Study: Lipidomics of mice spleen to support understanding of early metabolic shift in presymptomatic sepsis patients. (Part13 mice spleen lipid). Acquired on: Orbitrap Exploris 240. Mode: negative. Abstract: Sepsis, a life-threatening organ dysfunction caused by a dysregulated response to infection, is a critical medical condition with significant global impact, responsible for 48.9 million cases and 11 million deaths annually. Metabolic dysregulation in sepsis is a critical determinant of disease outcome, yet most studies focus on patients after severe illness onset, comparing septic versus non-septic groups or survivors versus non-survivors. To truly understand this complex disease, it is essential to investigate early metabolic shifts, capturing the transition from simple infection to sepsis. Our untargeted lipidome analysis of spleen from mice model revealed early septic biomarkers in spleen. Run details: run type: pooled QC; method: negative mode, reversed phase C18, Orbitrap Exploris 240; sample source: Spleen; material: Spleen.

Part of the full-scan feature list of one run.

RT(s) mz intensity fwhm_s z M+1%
794 1147.094 5.3e5 10 - -
794 813.544 3.5e5 3 - -
795 1222.186 1.9e6 7 1 93
795 771.574 3.5e5 7 - -
796 1190.157 1.6e6 14 1 67
796 995.075 6.5e5 4 - -
796 1200.190 5.2e5 6 1 49
796 1203.126 3.7e5 4 - -
796 1105.140 3.3e5 5 - -
796 981.227 2.7e5 5 - -
796 1188.159 1.3e6 13 1 87
796 997.074 6.3e5 3 1 61
796 1382.859 5.6e5 3 - -
796 764.559 5.3e5 3 - -
796 662.573 5.2e5 4 - -
797 778.575 1.5e6 5 1 44
797 1289.171 1.4e6 9 1 108
797 1213.155 1.3e6 15 1 83
797 1181.192 6.3e5 5 - -
797 1325.305 3.9e5 3 - -
797 1015.091 2.7e5 12 - -
798 1221.186 1.6e6 12 - -
798 1058.224 8.4e5 4 1 76
798 1211.156 8.3e5 14 1 101
798 1057.225 7.5e5 5 - -
798 843.661 7.2e5 4 1 43
798 1295.161 4.2e5 12 1 68
798 1216.152 4.1e5 14 - -
798 288.936 2.6e5 10 - -
798 1315.277 2.6e5 4 - -
798 949.163 1.3e6 7 1 82
798 972.189 1.2e6 4 - -
798 1006.167 9.4e5 5 - -
798 817.644 6.3e5 5 1 50
798 1039.211 5.4e5 7 1 95
798 794.570 5.4e5 5 - -
798 820.585 5.3e5 5 - -
798 882.139 3.7e5 3 - -
798 1355.839 2.9e5 3 - -
799 1032.187 7.4e5 3 1 81
